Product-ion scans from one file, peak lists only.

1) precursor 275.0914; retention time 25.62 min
strong (>30%): 121.0643 141.0721 155.0527 211.0404 215.0727 225.0551 243.0650 275.0924
medium (5-30%): 127.0519 154.0082 154.0443 169.0661 183.0395 185.0658 187.0756 197.0651 201.0742 210.0246 212.0461 213.0601 214.0627 216.0780 216.1021 226.0615 229.0924 244.0717 245.0822 247.0990
